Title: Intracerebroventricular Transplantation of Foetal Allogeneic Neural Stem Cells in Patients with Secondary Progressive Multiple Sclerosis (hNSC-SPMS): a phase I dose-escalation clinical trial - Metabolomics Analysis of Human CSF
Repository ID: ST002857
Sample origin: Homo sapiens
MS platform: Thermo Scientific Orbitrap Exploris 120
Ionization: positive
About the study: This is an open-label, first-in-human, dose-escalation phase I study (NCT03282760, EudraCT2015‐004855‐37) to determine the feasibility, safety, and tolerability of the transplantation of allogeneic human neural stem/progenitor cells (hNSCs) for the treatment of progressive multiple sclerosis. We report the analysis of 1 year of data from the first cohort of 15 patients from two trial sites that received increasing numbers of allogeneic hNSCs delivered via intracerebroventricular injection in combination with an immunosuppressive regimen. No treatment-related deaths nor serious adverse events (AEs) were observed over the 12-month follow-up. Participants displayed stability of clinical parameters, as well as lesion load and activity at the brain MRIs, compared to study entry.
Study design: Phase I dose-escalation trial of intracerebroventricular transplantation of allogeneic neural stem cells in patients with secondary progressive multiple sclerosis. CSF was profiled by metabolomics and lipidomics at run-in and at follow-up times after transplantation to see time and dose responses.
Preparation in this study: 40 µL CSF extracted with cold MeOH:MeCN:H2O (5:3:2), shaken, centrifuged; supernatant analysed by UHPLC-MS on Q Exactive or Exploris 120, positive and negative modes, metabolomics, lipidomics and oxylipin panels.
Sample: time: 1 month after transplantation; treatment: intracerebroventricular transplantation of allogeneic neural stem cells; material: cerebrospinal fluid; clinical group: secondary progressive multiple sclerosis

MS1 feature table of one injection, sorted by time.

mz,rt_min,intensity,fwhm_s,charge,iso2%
828.3427,0.64,4.5e5,2,2,-
862.3363,0.64,4.5e5,2,2,-
896.3304,0.64,4.0e5,1,2,-
699.8543,0.64,3.8e5,1,-,-
560.8715,0.64,3.7e5,1,-,-
185.0420,0.64,3.6e5,4,-,-
801.8348,0.64,3.5e5,1,-,-
930.3233,0.64,3.3e5,1,2,-
696.8459,0.64,3.3e5,1,-,-
440.8694,0.64,3.2e5,2,-,-
764.8327,0.64,3.1e5,2,-,-
869.8224,0.64,2.9e5,1,-,-
903.8161,0.64,2.9e5,1,-,-
922.8001,0.64,2.7e5,1,-,-
291.1930,0.64,2.6e5,4,-,-
937.8097,0.64,2.5e5,1,-,-
327.0516,0.64,2.3e5,2,-,-
758.8707,0.64,2.2e5,1,-,-
631.8674,0.64,2.2e5,1,-,-
745.3460,0.64,2.1e5,1,2,-
576.8443,0.64,2.0e5,2,-,-
677.3586,0.64,1.9e5,1,2,-
99.5313,0.64,1.8e5,2,-,-
712.8195,0.64,1.6e5,1,-,-
531.0141,0.64,1.6e5,2,-,-
877.8099,0.64,1.5e5,1,-,-
467.1021,0.64,1.5e5,4,-,-
802.3361,0.64,1.4e5,1,-,-
223.0941,0.64,1.3e5,3,-,-
870.3233,0.64,1.3e5,1,-,-
580.9044,0.64,1.1e5,1,-,-
237.1460,0.64,1.1e5,1,-,-
472.9007,0.64,1.0e5,2,-,-
307.1880,0.64,9.8e4,2,-,-
185.1148,0.64,9.5e4,2,-,-
780.8066,0.64,9.3e4,1,-,-
633.1506,0.65,8.1e5,3,1,35
650.8505,0.65,8.0e5,1,-,-
582.8630,0.65,8.0e5,1,-,-
642.8633,0.65,7.9e5,1,-,-
635.3780,0.65,6.8e5,1,-,-
873.3341,0.65,6.3e5,1,2,-
718.8381,0.65,6.2e5,1,-,-
914.8131,0.65,5.8e5,1,-,-
880.8194,0.65,5.7e5,1,1,-
786.8255,0.65,5.4e5,1,-,-
941.3218,0.65,5.0e5,1,-,-
948.8071,0.65,4.2e5,1,-,-
601.3844,0.65,4.2e5,1,-,-
854.8129,0.65,4.2e5,1,-,-
474.9402,0.65,3.8e5,2,-,-
381.2975,0.65,3.6e5,3,1,-
244.9236,0.65,3.1e5,1,-,-
240.9672,0.65,3.0e5,2,-,-
707.1694,0.65,2.7e5,4,1,-
608.8691,0.65,2.6e5,1,-,-
610.9152,0.65,2.4e5,1,-,-
209.1148,0.65,2.2e5,3,-,-
779.3403,0.65,2.1e5,1,-,-
181.0834,0.65,2.1e5,3,-,-
195.0992,0.65,2.1e5,4,-,-
813.3339,0.65,2.1e5,1,-,-
644.8318,0.65,2.0e5,2,-,-
319.2244,0.65,1.8e5,4,-,-
338.9652,0.65,1.7e5,1,-,-
178.0586,0.65,1.7e5,3,-,-
383.2040,0.65,1.7e5,4,-,-
166.0475,0.65,1.7e5,3,-,-
746.8904,0.65,1.6e5,1,-,-
678.9025,0.65,1.5e5,1,-,-
395.0391,0.65,1.4e5,2,-,-
463.0265,0.65,1.4e5,1,-,-
193.1311,0.65,1.4e5,3,-,-
337.0751,0.65,1.3e5,3,-,-
132.9873,0.65,1.1e5,2,-,-
182.0787,0.65,1.1e5,2,-,-
220.9345,0.65,5.5e5,2,-,-
174.9380,0.65,5.1e5,2,-,-
161.1284,0.65,4.5e5,3,-,-
106.9508,0.65,3.7e5,2,-,-
149.0185,0.65,3.5e5,2,-,-
411.0938,0.65,3.3e5,4,-,-
169.0947,0.65,2.5e5,2,-,-
160.9683,0.65,1.8e5,2,-,-
277.2138,0.65,1.2e5,2,-,-
181.0471,0.65,1.2e5,3,-,-
183.1104,0.66,3.8e5,1,-,-
441.1886,0.66,3.7e5,3,-,-
200.0407,0.66,2.5e5,2,-,-
234.8938,0.66,7.7e5,1,-,-
714.6719,0.66,7.2e5,1,-,-
656.7130,0.66,5.5e5,1,-,-
260.9489,0.66,3.4e5,1,-,-
168.0631,0.66,1.1e5,2,-,-
224.8648,0.66,7.0e5,1,-,-
408.7697,0.66,6.2e5,1,-,-
150.9323,0.66,4.7e5,1,-,-
350.8110,0.66,3.2e5,1,-,-
575.1059,0.66,1.5e5,3,-,-
501.0869,0.66,8.1e4,2,-,-
